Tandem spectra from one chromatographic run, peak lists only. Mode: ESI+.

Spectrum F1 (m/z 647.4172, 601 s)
647.4116, 0.70
645.4936, 1.00
607.5055, 0.11
594.7115, 0.16
592.3433, 0.12
588.3833, 0.16
587.3884, 0.14
519.1794, 0.11
489.0236, 0.13
476.2605, 0.13
475.2673, 0.12
374.2348, 0.13
309.9637, 0.11
300.8029, 0.11
235.1299, 0.13
233.1951, 0.11
222.0981, 0.11
218.0754, 0.11
212.0872, 0.11
194.9973, 0.12
173.1258, 0.12
138.9061, 0.17

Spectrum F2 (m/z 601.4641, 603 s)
601.4632, 1.00
599.4560, 0.17
599.4202, 0.13
575.1289, 0.09
547.3029, 0.10
540.4091, 0.09
483.4514, 0.09
473.3984, 0.10
433.8161, 0.10
400.0187, 0.13
375.3389, 0.11
373.2044, 0.12
371.2215, 0.10
353.8003, 0.13
343.1242, 0.09
342.7666, 0.10
226.9501, 0.09
193.1194, 0.09
179.9932, 0.11
176.0649, 0.10
157.0812, 0.09
98.1060, 0.14

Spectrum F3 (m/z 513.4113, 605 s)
513.4122, 1.00
493.9988, 0.04
489.1681, 0.05
471.2901, 0.04
471.1045, 0.06
469.3152, 0.13
386.2276, 0.04
381.8099, 0.04
368.0645, 0.04
352.8549, 0.04
346.1061, 0.04
343.2237, 0.04
343.1169, 0.04
334.9580, 0.04
316.1785, 0.04
302.8160, 0.04
192.9482, 0.04
184.8908, 0.05
169.8921, 0.04
164.9076, 0.05
137.0053, 0.05
89.0887, 0.05

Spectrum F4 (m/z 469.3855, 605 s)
469.3867, 1.00
467.3646, 0.21
452.7122, 0.14
450.4690, 0.14
446.7888, 0.14
429.3311, 0.13
429.2652, 0.14
355.0728, 0.13
354.2754, 0.14
316.0901, 0.15
299.0880, 0.14
297.3029, 0.16
287.1659, 0.13
261.1466, 0.16
242.9856, 0.18
230.2413, 0.12
227.0490, 0.22
223.9949, 0.20
200.8618, 0.17
198.9625, 0.31
176.0698, 0.13
111.1187, 0.21

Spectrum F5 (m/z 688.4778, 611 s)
688.4782, 1.00
686.4455, 0.37
685.4346, 0.26
632.4319, 0.22
576.3552, 0.17
531.2191, 0.13
507.3470, 0.13
489.3478, 0.12
450.4769, 0.14
443.3744, 0.17
415.3548, 0.14
382.9990, 0.12
374.8956, 0.12
282.2882, 0.12
242.2838, 0.12
234.1506, 0.28
225.1028, 0.12
211.9911, 0.12
205.0860, 0.14
195.0010, 0.14
186.1279, 0.15
131.0357, 0.14

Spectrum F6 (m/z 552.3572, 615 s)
552.3516, 0.31
550.6877, 0.17
550.6241, 1.00
550.4885, 0.18
536.5616, 0.10
530.3402, 0.23
505.2361, 0.14
487.2177, 0.12
465.2202, 0.14
441.2958, 0.12
440.2618, 0.11
389.2469, 0.19
385.1812, 0.12
337.1125, 0.12
315.2212, 0.12
295.2737, 0.11
288.9574, 0.12
281.1773, 0.11
255.1482, 0.10
202.8925, 0.12
176.0596, 0.11
159.0983, 0.12

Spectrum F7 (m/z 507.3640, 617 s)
507.3654, 1.00
505.3469, 0.34
505.2908, 0.13
464.2942, 0.20
396.2472, 0.21
393.2231, 0.15
382.0272, 0.14
339.0999, 0.16
329.2050, 0.13
269.1482, 0.13
239.1611, 0.19
238.9890, 0.13
184.9042, 0.14
184.1049, 0.16
178.0699, 0.13
171.1384, 0.13
158.9628, 0.13
140.0751, 0.19
133.0849, 0.13
121.0984, 0.13
93.0725, 0.15
90.9786, 0.13

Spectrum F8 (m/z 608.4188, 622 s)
608.4152, 0.91
606.4086, 0.56
605.4010, 1.00
577.3057, 0.24
547.3845, 0.35
546.3768, 0.24
495.2944, 0.96
494.2888, 0.28
493.2698, 0.32
492.7895, 0.24
435.2878, 0.25
433.2490, 0.34
389.2579, 0.24
323.1488, 0.24
299.3036, 0.24
282.2710, 0.50
227.0915, 0.23
184.8856, 0.34
177.1562, 0.22
176.0615, 0.30
171.1462, 0.23
161.0568, 0.23

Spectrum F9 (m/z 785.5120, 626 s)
785.5185, 1.00
783.5527, 0.27
783.1042, 0.18
783.0401, 0.42
782.8651, 0.20
703.9384, 0.18
670.4410, 0.20
658.6339, 0.18
533.2841, 0.17
378.2604, 0.21
331.2285, 0.21
320.8763, 0.17
319.2062, 0.23
296.6831, 0.17
258.1582, 0.18
215.1437, 0.19
203.1647, 0.18
203.1252, 0.22
200.1226, 0.34
199.1273, 0.17
176.0334, 0.17
124.0821, 0.19

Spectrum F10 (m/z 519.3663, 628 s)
519.3659, 1.00
517.4551, 0.12
517.3716, 0.11
516.3564, 0.12
463.2467, 0.09
419.2303, 0.09
407.2394, 0.41
382.3042, 0.11
330.2672, 0.11
316.1933, 0.09
295.1138, 0.16
284.8151, 0.12
280.0790, 0.09
278.1262, 0.10
239.1249, 0.11
200.1753, 0.10
197.1492, 0.10
195.1390, 0.09
176.0622, 0.10
157.0865, 0.09
95.0818, 0.09
87.0442, 0.09

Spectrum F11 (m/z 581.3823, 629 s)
581.3781, 1.00
579.3398, 0.20
578.3862, 0.16
539.3286, 0.19
537.5338, 0.23
497.2797, 0.36
467.2000, 0.16
330.8564, 0.18
321.2721, 0.19
299.3048, 0.26
282.2784, 0.75
268.8196, 0.18
253.8770, 0.16
216.9175, 0.22
192.1366, 0.25
185.1481, 0.17
184.8939, 0.23
176.0633, 0.23
162.0561, 0.16
134.0134, 0.16
111.1210, 0.15
107.9627, 0.17

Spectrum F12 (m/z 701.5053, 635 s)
701.5092, 1.00
699.4734, 0.10
699.4410, 0.14
698.9567, 0.10
691.8992, 0.09
681.9633, 0.09
645.4305, 0.12
614.7883, 0.10
589.3839, 0.21
536.9858, 0.11
489.3090, 0.09
459.3155, 0.11
429.2795, 0.09
423.9154, 0.09
354.8970, 0.11
309.1380, 0.09
260.1596, 0.09
203.1210, 0.10
186.1093, 0.09
179.1115, 0.09
119.0864, 0.09
117.0900, 0.14

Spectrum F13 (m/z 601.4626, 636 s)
599.4055, 0.29
598.4160, 0.19
527.3737, 0.17
483.4125, 0.18
476.1798, 0.18
473.4550, 0.17
469.4093, 0.17
381.2860, 0.18
339.2505, 0.21
324.2502, 0.19
323.2177, 0.32
309.2010, 0.26
258.2411, 0.17
249.1414, 0.16
235.1319, 0.16
226.9533, 0.17
217.9344, 0.17
201.8690, 0.17
194.1354, 0.18
193.1203, 0.74
184.8855, 0.16
177.0882, 1.00

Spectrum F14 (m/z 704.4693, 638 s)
704.4772, 0.51
702.5693, 0.17
702.5102, 0.55
701.5059, 1.00
667.8861, 0.14
564.6943, 0.13
487.8071, 0.16
406.7179, 0.13
389.2466, 0.16
345.7076, 0.14
336.1532, 0.14
273.1952, 0.13
255.1552, 0.15
235.1606, 0.12
223.0652, 0.14
206.1369, 0.16
158.1298, 0.13
117.0884, 0.23
111.1189, 0.15
107.9669, 0.14
107.0476, 0.13
99.0794, 0.14

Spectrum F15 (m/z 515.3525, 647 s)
515.3481, 1.00
513.4108, 0.13
513.3103, 0.15
473.0255, 0.13
450.3245, 0.13
354.8152, 0.14
312.0415, 0.14
305.1549, 0.18
283.2708, 0.15
280.9901, 0.15
242.8506, 0.17
226.9543, 0.12
210.0474, 0.27
209.1495, 0.15
184.8864, 0.22
182.9492, 0.14
182.8982, 0.13
176.0645, 0.19
172.9814, 0.13
162.0579, 0.15
149.1339, 0.14
105.0368, 0.14

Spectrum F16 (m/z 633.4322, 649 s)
633.4321, 1.00
631.3992, 0.08
630.5444, 0.06
563.7296, 0.06
523.3182, 0.07
522.3129, 0.15
521.4051, 0.06
521.3102, 0.23
465.2845, 0.06
347.1794, 0.06
334.2015, 0.06
298.2050, 0.08
281.2040, 0.06
281.0007, 0.06
258.9218, 0.06
184.8826, 0.06
170.1876, 0.06
162.0477, 0.06
158.9620, 0.10
147.0753, 0.06
129.9866, 0.06
90.9748, 0.06

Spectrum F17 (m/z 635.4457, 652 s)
635.4465, 1.00
633.4314, 0.94
632.5106, 0.05
632.4041, 0.10
632.0892, 0.05
579.3958, 0.06
578.3725, 0.05
567.3495, 0.05
524.3335, 0.06
523.3203, 0.12
522.2886, 0.08
521.3060, 0.24
465.2646, 0.05
457.5075, 0.05
438.9117, 0.06
411.2064, 0.07
311.2973, 0.06
214.0741, 0.06
184.8903, 0.09
175.0346, 0.11
162.0442, 0.06
153.0040, 0.05

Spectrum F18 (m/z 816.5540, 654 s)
816.5526, 1.00
814.6196, 0.33
814.5327, 0.58
760.5286, 0.17
721.6324, 0.21
558.3544, 0.16
456.2657, 0.17
434.2240, 0.16
381.1674, 0.16
380.1681, 0.17
352.9167, 0.16
344.1618, 0.17
283.1208, 0.17
281.0927, 0.17
254.0749, 0.16
245.0713, 0.15
216.9160, 0.16
210.0440, 0.19
207.8256, 0.16
205.1367, 0.16
203.1239, 0.16
176.0614, 0.16

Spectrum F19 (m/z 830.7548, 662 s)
830.7523, 1.00
828.7241, 0.12
821.1454, 0.09
773.6954, 0.09
724.8078, 0.10
683.2847, 0.09
677.0935, 0.09
658.5616, 0.11
475.3934, 0.10
383.0046, 0.09
362.9972, 0.12
320.2406, 0.09
317.9960, 0.11
306.0489, 0.10
304.2187, 0.10
255.3179, 0.12
255.2416, 0.10
231.2426, 0.09
186.1630, 0.09
145.1150, 0.10
115.0989, 0.10
87.0592, 0.09

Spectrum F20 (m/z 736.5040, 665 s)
736.5000, 1.00
734.5480, 0.34
734.4968, 0.50
733.5019, 0.66
675.4851, 0.41
648.4178, 0.31
647.4268, 0.36
625.4174, 0.29
563.3527, 0.29
528.9641, 0.31
477.3739, 0.29
462.9171, 0.29
335.8578, 0.28
329.0182, 0.29
321.8744, 0.30
257.1039, 0.49
239.0892, 0.73
238.0879, 0.34
226.9490, 0.49
193.0866, 0.50
184.8938, 0.34
108.0908, 0.34

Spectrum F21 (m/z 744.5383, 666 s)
744.5372, 1.00
742.5278, 0.49
701.4310, 0.15
700.4111, 0.12
646.3781, 0.24
633.4247, 0.17
632.4285, 0.16
607.4020, 0.12
563.7016, 0.13
496.2816, 0.13
448.2146, 0.15
343.1870, 0.13
336.9986, 0.13
319.1869, 0.12
302.1730, 0.13
242.0476, 0.14
239.0845, 0.13
216.9246, 0.15
203.1306, 0.12
194.9998, 0.12
188.0752, 0.12
134.9977, 0.12

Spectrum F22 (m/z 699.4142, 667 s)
699.4144, 1.00
697.4478, 0.09
675.9441, 0.10
645.3710, 0.09
613.4186, 0.10
590.3606, 0.09
589.2978, 0.14
565.0854, 0.08
543.7371, 0.08
513.0099, 0.10
430.2874, 0.09
371.2638, 0.08
319.1762, 0.08
293.2176, 0.09
275.1169, 0.11
268.2621, 0.09
200.1131, 0.09
194.0211, 0.08
187.0715, 0.15
175.1219, 0.09
115.0783, 0.10
104.0655, 0.10

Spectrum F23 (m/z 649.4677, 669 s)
649.4671, 1.00
647.4495, 0.34
590.4447, 0.04
589.4438, 0.03
587.4285, 0.03
538.3420, 0.04
537.3412, 0.13
536.3290, 0.05
535.3262, 0.11
477.3127, 0.03
475.2993, 0.03
431.3209, 0.04
425.2127, 0.05
423.2047, 0.05
365.1953, 0.05
304.1533, 0.03
286.1449, 0.05
229.0709, 0.03
214.0769, 0.03
213.0741, 0.16
195.0703, 0.04
193.0530, 0.04

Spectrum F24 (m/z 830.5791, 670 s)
830.5779, 1.00
828.5521, 0.12
771.5643, 0.07
771.5176, 0.03
770.5591, 0.05
757.9009, 0.03
692.5558, 0.04
618.4536, 0.03
559.0221, 0.03
482.3047, 0.03
469.2229, 0.03
408.3253, 0.03
391.2975, 0.03
388.7887, 0.03
352.1809, 0.03
350.1559, 0.03
344.9510, 0.03
334.1651, 0.06
298.1790, 0.04
293.9375, 0.03
258.1079, 0.03
216.9249, 0.03

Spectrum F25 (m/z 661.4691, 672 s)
661.4665, 1.00
607.3808, 0.12
593.2994, 0.12
549.3326, 0.16
511.5612, 0.14
489.3380, 0.13
478.3260, 0.37
440.1226, 0.12
377.2422, 0.13
357.1344, 0.12
301.0974, 0.16
298.0248, 0.13
297.2943, 0.16
288.2297, 0.14
278.1736, 0.14
274.1136, 0.13
237.1348, 0.13
233.1840, 0.12
176.0712, 0.14
162.0516, 0.15
152.0772, 0.14
117.0923, 0.14

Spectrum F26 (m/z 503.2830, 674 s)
503.2781, 1.00
501.4199, 0.18
501.3777, 0.14
501.3427, 0.12
485.3203, 0.14
458.3048, 0.12
457.3477, 0.12
457.2839, 0.16
433.0303, 0.13
411.2671, 0.13
399.2513, 0.12
365.2253, 0.13
342.2047, 0.11
281.1778, 0.13
252.8816, 0.11
228.9674, 0.12
192.0410, 0.12
187.9963, 0.12
184.8904, 0.12
176.0572, 0.11
175.0353, 0.12
150.9290, 0.13

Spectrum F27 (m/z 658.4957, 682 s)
658.5030, 0.85
656.4808, 1.00
655.1634, 0.06
593.1965, 0.05
559.5201, 0.06
549.3347, 0.08
547.3725, 0.09
546.3660, 0.18
545.3627, 0.12
544.3569, 0.18
433.2596, 0.06
432.2265, 0.07
354.8765, 0.05
342.2175, 0.06
336.9167, 0.06
320.0063, 0.06
264.1319, 0.07
225.0721, 0.14
207.0584, 0.10
162.0525, 0.06
135.0012, 0.05
131.1081, 0.06

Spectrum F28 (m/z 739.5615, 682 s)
739.5627, 1.00
737.5208, 0.32
737.4602, 0.33
737.4386, 0.31
736.4807, 0.36
627.4551, 0.24
575.4276, 0.61
424.2408, 0.23
395.0703, 0.23
345.1769, 0.27
342.8687, 0.26
310.1719, 0.24
308.1463, 0.62
294.9275, 0.24
290.1385, 0.38
262.1534, 0.27
219.0999, 0.26
216.0941, 0.22
210.0441, 0.27
164.0080, 0.30
156.0880, 0.26
148.1084, 0.22

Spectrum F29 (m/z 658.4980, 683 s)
658.4972, 1.00
656.4817, 0.53
655.4846, 0.03
630.7083, 0.03
617.2471, 0.03
601.4364, 0.04
547.3768, 0.06
546.3742, 0.16
544.4385, 0.04
544.3595, 0.18
521.2666, 0.03
495.3627, 0.03
477.3187, 0.03
435.2513, 0.03
433.2284, 0.04
432.2337, 0.13
386.9059, 0.04
305.1646, 0.03
300.0775, 0.03
225.0763, 0.08
216.9129, 0.03
87.0436, 0.04

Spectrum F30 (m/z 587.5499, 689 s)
587.5503, 1.00
585.4797, 0.10
584.4508, 0.07
533.3314, 0.07
435.3470, 0.07
403.2393, 0.07
391.2500, 0.06
348.2855, 0.08
315.1589, 0.07
300.3143, 0.06
265.1819, 0.07
262.8755, 0.09
242.2836, 0.06
216.9231, 0.13
215.1239, 0.08
210.0515, 0.07
185.1483, 0.08
176.0761, 0.09
175.0315, 0.08
158.9610, 0.07
135.0051, 0.06
96.9218, 0.09

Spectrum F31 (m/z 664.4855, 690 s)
664.4915, 1.00
662.4725, 0.66
661.5707, 0.29
661.4645, 0.97
661.0818, 0.17
660.5027, 0.29
559.3461, 0.18
538.5918, 0.17
531.0597, 0.18
527.3616, 0.18
515.6897, 0.19
510.5569, 0.30
502.4047, 0.18
468.2585, 0.17
463.1747, 0.23
414.7736, 0.17
322.2711, 0.17
320.2294, 0.17
226.9512, 0.45
205.0881, 0.18
158.9635, 0.29
144.0754, 0.20

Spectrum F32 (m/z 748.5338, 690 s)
748.5335, 1.00
746.6243, 0.11
746.5598, 0.15
745.5396, 0.15
744.5341, 0.20
732.8038, 0.13
703.4008, 0.14
702.4015, 0.17
689.5016, 0.23
688.5201, 0.42
670.4261, 0.12
667.5333, 0.15
666.5272, 0.18
576.3936, 0.24
496.8183, 0.13
302.1527, 0.10
250.9554, 0.11
243.9414, 0.10
228.0900, 0.11
213.0785, 0.12
207.0997, 0.11
158.9632, 0.10

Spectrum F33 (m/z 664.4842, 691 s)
664.4850, 0.53
662.4697, 0.69
662.3956, 0.15
661.4678, 1.00
660.4979, 0.17
624.9949, 0.12
607.3867, 0.14
605.0339, 0.14
560.0786, 0.14
510.5611, 0.39
506.3951, 0.19
483.9201, 0.12
374.9506, 0.12
371.1647, 0.12
362.9209, 0.12
312.0392, 0.13
264.2757, 0.12
226.9490, 0.16
225.0756, 0.19
205.0365, 0.12
111.1189, 0.17
107.9647, 0.12

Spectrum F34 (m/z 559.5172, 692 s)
559.5192, 1.00
557.4988, 0.14
557.4350, 0.17
523.9103, 0.11
521.3834, 0.15
517.3492, 0.14
515.3277, 0.24
450.2926, 0.11
449.3071, 0.14
449.2790, 0.21
447.8702, 0.14
387.2369, 0.15
320.1043, 0.11
317.1802, 0.11
286.9879, 0.13
253.0983, 0.14
225.0379, 0.12
223.1304, 0.11
142.0256, 0.15
140.0425, 0.17
90.9826, 0.16
89.0644, 0.15

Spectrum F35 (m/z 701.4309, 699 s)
701.4306, 1.00
699.4672, 0.20
698.9586, 0.22
698.4492, 0.10
687.7229, 0.12
568.4083, 0.20
477.3434, 0.10
464.9680, 0.10
389.2619, 0.10
362.9209, 0.15
337.2253, 0.10
259.1480, 0.10
226.9534, 0.13
216.9184, 0.13
203.1299, 0.12
177.0938, 0.09
157.1188, 0.10
142.9343, 0.13
131.0702, 0.09
98.9171, 0.10
88.0486, 0.11
52.9972, 0.11

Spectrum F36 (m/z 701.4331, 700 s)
701.4318, 1.00
699.7728, 0.14
699.6902, 0.13
699.4711, 0.12
698.9478, 0.40
698.4595, 0.16
697.8546, 0.14
685.0216, 0.11
627.5085, 0.11
583.9032, 0.14
491.3047, 0.12
477.3272, 0.11
365.7203, 0.13
349.1951, 0.11
258.1621, 0.11
244.1220, 0.11
226.9484, 0.13
223.1427, 0.15
210.1899, 0.13
209.0444, 0.11
158.9661, 0.23
90.9752, 0.11

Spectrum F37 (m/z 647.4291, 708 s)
647.4346, 0.21
645.4882, 0.05
610.4198, 0.10
609.5380, 0.05
609.4228, 0.30
608.4196, 1.00
590.9697, 0.03
577.4803, 0.03
521.7780, 0.03
508.5308, 0.03
301.2202, 0.03

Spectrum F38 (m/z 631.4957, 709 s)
629.0800, 0.12
628.7639, 0.11
589.3418, 0.09
587.4371, 0.31
586.4335, 0.54
585.3478, 0.09
532.3795, 0.12
531.3741, 0.19
530.3775, 1.00
519.3284, 0.09
476.3921, 0.12
475.3174, 0.17
474.4242, 0.12
474.3121, 0.60
454.9568, 0.09
419.2476, 0.13
418.2829, 0.12
418.2485, 0.14
368.1866, 0.12
342.2154, 0.09
176.0649, 0.09
133.0874, 0.10

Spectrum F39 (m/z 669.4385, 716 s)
669.4395, 1.00
667.8041, 0.14
533.0187, 0.12
508.5676, 0.12
499.3032, 0.11
474.3215, 0.14
440.8264, 0.16
368.9355, 0.11
367.2802, 0.13
364.8915, 0.12
311.2937, 0.12
311.0044, 0.12
274.0634, 0.12
252.8772, 0.12
243.2807, 0.12
237.1127, 0.16
226.9837, 0.11
226.9483, 0.15
216.9206, 0.12
199.2455, 0.12
185.9687, 0.11
164.0157, 0.18

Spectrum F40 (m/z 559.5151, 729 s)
559.5150, 1.00
557.4268, 0.14
556.3763, 0.14
515.3073, 0.26
356.0848, 0.16
314.9601, 0.13
282.8866, 0.17
256.0063, 0.14
241.0434, 0.19
226.9477, 0.13
226.7824, 0.14
219.0537, 0.14
216.9236, 0.13
190.9211, 0.13
162.0481, 0.13
158.9653, 0.34
134.9999, 0.18
121.0722, 0.16
120.0027, 0.24
109.1036, 0.16
90.9767, 0.16
84.0471, 0.20

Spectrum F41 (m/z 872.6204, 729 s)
872.6180, 1.00
870.6237, 0.19
705.4713, 0.11
689.4432, 0.15
675.4217, 0.11
513.9240, 0.11
451.1821, 0.11
441.8984, 0.12
425.3365, 0.11
420.8345, 0.11
418.3383, 0.11
378.8246, 0.11
368.0377, 0.12
362.9213, 0.20
337.2174, 0.11
297.0286, 0.12
294.9355, 0.11
291.2260, 0.12
261.1644, 0.11
230.9809, 0.12
226.9468, 0.17
136.1781, 0.11

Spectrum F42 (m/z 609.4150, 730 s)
609.4114, 1.00
605.5363, 0.15
555.6450, 0.13
507.8489, 0.15
480.2624, 0.29
479.2636, 0.31
447.1963, 0.13
443.2366, 0.14
405.9487, 0.13
385.2162, 0.14
372.1658, 0.14
331.2099, 0.18
314.2125, 0.14
299.3069, 0.18
260.1686, 0.13
228.1826, 0.15
216.9169, 0.20
200.9493, 0.28
135.0045, 0.15
132.9864, 0.13
91.9787, 0.14
87.0384, 0.15

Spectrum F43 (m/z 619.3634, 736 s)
619.3621, 1.00
617.5900, 0.22
616.5833, 0.21
615.5948, 0.13
594.9017, 0.13
548.9803, 0.15
507.3763, 0.12
497.3867, 0.13
491.3224, 0.14
480.1851, 0.14
426.1385, 0.13
357.1005, 0.16
354.8089, 0.12
310.3118, 0.14
299.2756, 0.12
256.2341, 0.12
212.0250, 0.13
205.0749, 0.12
177.0440, 0.13
176.0851, 0.15
135.0014, 0.14
107.9640, 0.14

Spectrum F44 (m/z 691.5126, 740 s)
691.5146, 1.00
689.6057, 0.09
689.4985, 0.85
689.4435, 0.18
689.3785, 0.07
683.7057, 0.07
587.2175, 0.08
579.3972, 0.25
577.3760, 0.21
567.1874, 0.07
557.0587, 0.07
473.9800, 0.07
468.3014, 0.09
465.2527, 0.10
448.0646, 0.07
416.8856, 0.07
323.0138, 0.07
299.1303, 0.08
242.2836, 0.07
226.9525, 0.13
216.9244, 0.08
158.9626, 0.13

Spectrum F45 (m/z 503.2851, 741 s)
503.2842, 1.00
501.5361, 0.12
501.4355, 0.12
501.3495, 0.19
465.3292, 0.13
459.2852, 0.16
458.2787, 0.14
457.2714, 0.49
438.2345, 0.14
399.2293, 0.13
371.1819, 0.12
347.8960, 0.15
330.1160, 0.15
298.1615, 0.14
270.8872, 0.13
252.8814, 0.13
176.0711, 0.23
175.0357, 0.17
162.9973, 0.13
162.0482, 0.25
160.9674, 0.15
134.9996, 0.14

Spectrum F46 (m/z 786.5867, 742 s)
786.5841, 1.00
784.5652, 0.19
691.6855, 0.09
665.9706, 0.09
543.7285, 0.11
531.9676, 0.09
480.2927, 0.09
475.9242, 0.09
410.8588, 0.10
382.9806, 0.09
381.9931, 0.14
380.9254, 0.09
368.9733, 0.10
346.9430, 0.10
315.1371, 0.12
313.0900, 0.10
312.0368, 0.10
205.1446, 0.10
203.1337, 0.13
197.0834, 0.11
186.1203, 0.11
106.9734, 0.12

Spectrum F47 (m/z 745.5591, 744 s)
745.5611, 1.00
742.5323, 0.09
703.4340, 0.10
646.6583, 0.10
645.3649, 0.11
633.4271, 0.23
540.8947, 0.11
511.9524, 0.09
485.2630, 0.09
441.3222, 0.12
419.0750, 0.11
415.3190, 0.11
384.2885, 0.10
317.9627, 0.10
287.0447, 0.11
276.9368, 0.11
265.1422, 0.11
229.1387, 0.11
226.8754, 0.12
184.9179, 0.11
176.0624, 0.09
117.0938, 0.10

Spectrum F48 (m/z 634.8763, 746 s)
632.4172, 0.11
593.4705, 0.12
586.5269, 0.13
500.9025, 0.12
483.2200, 0.13
466.3059, 0.13
439.1573, 0.11
430.9186, 0.13
415.2865, 0.13
401.1329, 0.13
372.0149, 0.13
345.8732, 0.11
294.9289, 0.12
279.0780, 0.13
270.0265, 0.11
226.9495, 1.00
206.9021, 0.12
175.0298, 0.12
162.0449, 0.14
158.9830, 0.14
158.9580, 0.20
107.9832, 0.11

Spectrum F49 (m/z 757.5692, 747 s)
757.5686, 1.00
691.5104, 0.11
690.4804, 0.12
674.9011, 0.11
641.4524, 0.13
624.3785, 0.10
516.4562, 0.11
485.3378, 0.11
475.2825, 0.10
472.9623, 0.10
468.1627, 0.14
376.2527, 0.13
355.8829, 0.10
278.0365, 0.10
258.0368, 0.12
226.9464, 0.19
218.9123, 0.10
203.1279, 0.19
194.1238, 0.11
191.9253, 0.10
164.0079, 0.10
158.9599, 0.16

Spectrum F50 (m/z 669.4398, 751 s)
669.4417, 1.00
667.0968, 0.12
658.0600, 0.14
603.4133, 0.14
375.7798, 0.13
359.0074, 0.11
311.2978, 0.13
311.0156, 0.12
282.2799, 0.12
263.1563, 0.13
226.9512, 0.39
210.0633, 0.16
204.0534, 0.11
176.0658, 0.11
162.9917, 0.13
158.9691, 0.30
134.0161, 0.13
123.0847, 0.12
109.9321, 0.11
99.0836, 0.14
91.9830, 0.14
90.9753, 0.13

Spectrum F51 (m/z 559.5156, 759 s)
559.5148, 1.00
515.3056, 0.25
450.2917, 0.12
425.2259, 0.12
355.2077, 0.13
355.0278, 0.13
316.9000, 0.12
314.8754, 0.17
305.2042, 0.12
272.0227, 0.12
267.0683, 0.14
254.9387, 0.13
253.1516, 0.12
229.0092, 0.14
226.9509, 0.21
216.9216, 0.15
177.0475, 0.12
174.9561, 0.13
163.9975, 0.12
163.0467, 0.12
162.0483, 0.12
134.9976, 0.12

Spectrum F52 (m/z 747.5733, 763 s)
747.5759, 1.00
745.5555, 0.82
743.4261, 0.09
712.0660, 0.10
684.2440, 0.09
633.4393, 0.19
550.2042, 0.10
541.0147, 0.09
483.0014, 0.10
479.7520, 0.09
430.9226, 0.09
423.0193, 0.09
415.1487, 0.09
405.9689, 0.11
354.9193, 0.09
304.9751, 0.09
216.9522, 0.10
216.9208, 0.12
214.8870, 0.09
200.9519, 0.12
195.0019, 0.13
99.0772, 0.11

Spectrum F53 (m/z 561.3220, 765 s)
561.3237, 0.60
559.6140, 0.11
559.5109, 1.00
559.3768, 0.58
558.4362, 0.13
557.2276, 0.12
521.3735, 0.14
518.1214, 0.14
515.3168, 0.15
513.4576, 0.13
405.1743, 0.11
384.0255, 0.13
363.2199, 0.11
313.9434, 0.14
288.9460, 0.11
242.2784, 0.15
225.1766, 0.13
218.9204, 0.29
213.1004, 0.14
187.8998, 0.11
132.9835, 0.11
90.9811, 0.11

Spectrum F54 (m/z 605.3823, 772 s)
603.4772, 0.10
603.4027, 0.53
559.2923, 0.10
538.3998, 0.39
538.1885, 0.10
537.4832, 0.13
537.3939, 1.00
516.3290, 0.11
474.3419, 0.09
469.1606, 0.10
467.1905, 0.11
459.7310, 0.09
459.4029, 0.13
434.2303, 0.09
350.2123, 0.14
333.2538, 0.11
298.9608, 0.09
257.2229, 0.14
226.9472, 0.11
200.9576, 0.10
173.1570, 0.11
90.9787, 0.12

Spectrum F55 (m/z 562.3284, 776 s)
562.3331, 0.75
560.5182, 1.00
560.4673, 0.27
560.3809, 0.37
559.5186, 0.71
559.3753, 0.67
515.3185, 0.22
373.7083, 0.29
363.9159, 0.21
327.3292, 0.23
304.0250, 0.25
299.3017, 0.22
226.9453, 0.21
216.9254, 0.22
192.0796, 0.24
189.0992, 0.29
158.9626, 0.37
135.0002, 0.21
134.0157, 0.22
113.1270, 0.25
106.9652, 0.21
104.9991, 0.21

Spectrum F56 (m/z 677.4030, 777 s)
677.4058, 0.45
664.4549, 0.27
663.4539, 0.59
608.3903, 0.41
607.3893, 0.95
585.9858, 0.12
566.3318, 0.14
552.3246, 0.28
551.3260, 1.00
545.4936, 0.12
537.3917, 0.11
496.2632, 0.16
495.3488, 0.13
495.2638, 0.78
455.2989, 0.12
371.1591, 0.13
316.3720, 0.12
269.0041, 0.13
268.8574, 0.12
216.9164, 0.12
191.0332, 0.14
137.0654, 0.14

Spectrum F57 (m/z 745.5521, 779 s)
745.5512, 0.69
744.0295, 0.13
665.4654, 0.14
664.4449, 0.17
663.4460, 0.45
633.4198, 0.20
609.3900, 0.16
608.3900, 0.21
607.3837, 1.00
606.9726, 0.13
606.7277, 0.14
552.3255, 0.13
551.3199, 0.31
496.2655, 0.19
495.2593, 0.45
369.1886, 0.15
312.0301, 0.14
159.0123, 0.14
133.0867, 0.14
126.9375, 0.15
86.0972, 0.22
84.0431, 0.26

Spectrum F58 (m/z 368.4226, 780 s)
368.4189, 1.00
363.1589, 0.06
351.8864, 0.03
349.3032, 0.06
325.3229, 0.19
324.3167, 0.09
293.2941, 0.07
281.0391, 0.05
211.0938, 0.07
190.8486, 0.03
184.8843, 0.09
178.0292, 0.07
176.0642, 0.06
98.9203, 0.09
98.0995, 0.09
60.0460, 0.05

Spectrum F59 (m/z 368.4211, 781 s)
368.4198, 1.00
324.3148, 0.23
202.8944, 0.23
177.0070, 0.14
162.0423, 0.21

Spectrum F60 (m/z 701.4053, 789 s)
701.4070, 0.38
699.4496, 0.23
686.4847, 0.17
685.4163, 0.15
669.4091, 0.14
642.5374, 0.16
607.3704, 0.12
566.9515, 0.15
563.1144, 0.13
553.8595, 0.12
437.2706, 0.13
431.9039, 0.12
370.7034, 0.14
369.6745, 0.14
364.8932, 0.16
363.9369, 0.13
362.9243, 0.27
249.9349, 0.14
226.9506, 1.00
216.9181, 0.14
158.9617, 0.13
90.9765, 0.13

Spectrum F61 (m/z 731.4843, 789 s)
727.4529, 0.04
689.4449, 0.05
688.4472, 0.11
687.4372, 0.69
686.4360, 1.00
685.4245, 0.09
591.5265, 0.03
252.8757, 0.03
226.9486, 0.06
184.0693, 0.04
158.9660, 0.05

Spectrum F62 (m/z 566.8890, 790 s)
565.3135, 0.10
564.6697, 0.09
371.1619, 0.17
366.9024, 0.09
360.9408, 0.14
296.9878, 0.10
295.9305, 0.11
282.2782, 0.10
250.8732, 0.12
227.9576, 0.14
227.8766, 0.13
226.9519, 1.00
177.0714, 0.09
176.0597, 0.11
174.0607, 0.10
172.0354, 0.10
160.9669, 0.09
158.9620, 0.47
135.0092, 0.11
95.0817, 0.11
90.9901, 0.09
90.9754, 0.23

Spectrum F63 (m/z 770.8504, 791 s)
685.4314, 0.08
667.8448, 0.07
566.8870, 0.12
498.8954, 0.11
463.9143, 0.08
440.1960, 0.07
439.1456, 0.07
432.9095, 0.08
430.9149, 0.13
362.9311, 0.30
361.9542, 0.09
320.8659, 0.10
294.8611, 0.08
244.9578, 0.09
231.0086, 0.10
226.9504, 1.00
184.8857, 0.07
158.9639, 0.25
111.0865, 0.08
110.0708, 0.18
109.0764, 0.10
108.0784, 0.08

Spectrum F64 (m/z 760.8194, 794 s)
498.9040, 0.12
490.8677, 0.13
488.9223, 0.15
488.8696, 0.12
480.2402, 0.11
430.9122, 0.12
422.8845, 0.13
420.8835, 0.19
394.9025, 0.11
354.8746, 0.12
353.9203, 0.12
352.9012, 0.14
295.9371, 0.12
226.9492, 1.00
218.9142, 0.17
216.9213, 0.19
200.1160, 0.12
195.0024, 0.15
184.0706, 0.13
158.9631, 0.19
148.9353, 0.12
102.0910, 0.13

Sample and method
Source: Staphylococcus aureus
MS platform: maXis
Preparation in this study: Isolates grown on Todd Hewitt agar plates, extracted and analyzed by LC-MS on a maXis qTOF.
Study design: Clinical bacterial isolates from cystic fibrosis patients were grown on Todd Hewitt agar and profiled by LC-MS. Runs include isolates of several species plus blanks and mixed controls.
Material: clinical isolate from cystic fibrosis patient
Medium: Todd Hewitt agar
Study: CF Strains Todd Hewitt Agar
MassIVE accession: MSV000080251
